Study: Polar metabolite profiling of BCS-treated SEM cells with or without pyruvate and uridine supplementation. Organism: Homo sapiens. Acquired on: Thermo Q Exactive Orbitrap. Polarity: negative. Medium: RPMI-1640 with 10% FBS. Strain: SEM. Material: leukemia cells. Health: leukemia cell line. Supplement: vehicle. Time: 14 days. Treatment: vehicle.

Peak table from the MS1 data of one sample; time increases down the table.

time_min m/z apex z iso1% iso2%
0.12 394.965 1.0e6 1 14 7
0.12 257.981 2.0e5 - - -
0.12 306.985 9.9e4 - - -
0.55 166.054 5.0e5 - - -
0.79 272.883 1.7e5 - - -
0.81 91.022 1.4e6 - - -
0.93 116.928 3.1e5 - - -
0.98 194.906 4.6e5 - - -
0.98 195.906 7.6e4 - - -
1.34 166.054 5.1e5 - - -
1.37 91.022 1.3e6 - - -
1.47 121.029 6.7e5 - - -
1.70 865.509 3.5e5 1 54 -
1.70 819.522 2.8e5 - - -
1.70 867.522 2.1e5 1 56 -
1.70 821.537 1.5e5 - - -
1.70 675.283 1.1e5 1 34 -
1.70 314.133 8.5e4 - - -
1.70 328.148 6.7e4 2 40 -
1.72 647.250 1.3e5 1 43 -
1.73 747.521 9.4e5 - - -
1.73 775.555 4.0e5 - - -
1.73 465.304 2.2e5 1 36 -
1.73 773.539 2.0e5 - - -
1.73 619.218 1.5e5 1 31 -
1.73 594.380 1.4e5 2 47 -
1.73 581.372 8.5e4 1 45 -
1.73 595.889 7.2e4 - - -
1.73 601.241 7.1e4 - - -
1.73 645.233 6.6e4 1 41 -
1.73 496.219 6.4e4 - - -
1.73 797.537 6.3e4 - - -
1.73 663.242 6.1e4 - - -
1.73 500.300 6.0e4 - - -
1.73 591.185 6.0e4 - - -
1.75 534.302 3.1e5 1 30 -
1.75 456.274 2.5e5 1 21 -
1.75 307.195 1.0e5 - - -
1.75 416.761 6.5e4 - - -
1.75 883.540 1.2e6 1 51 -
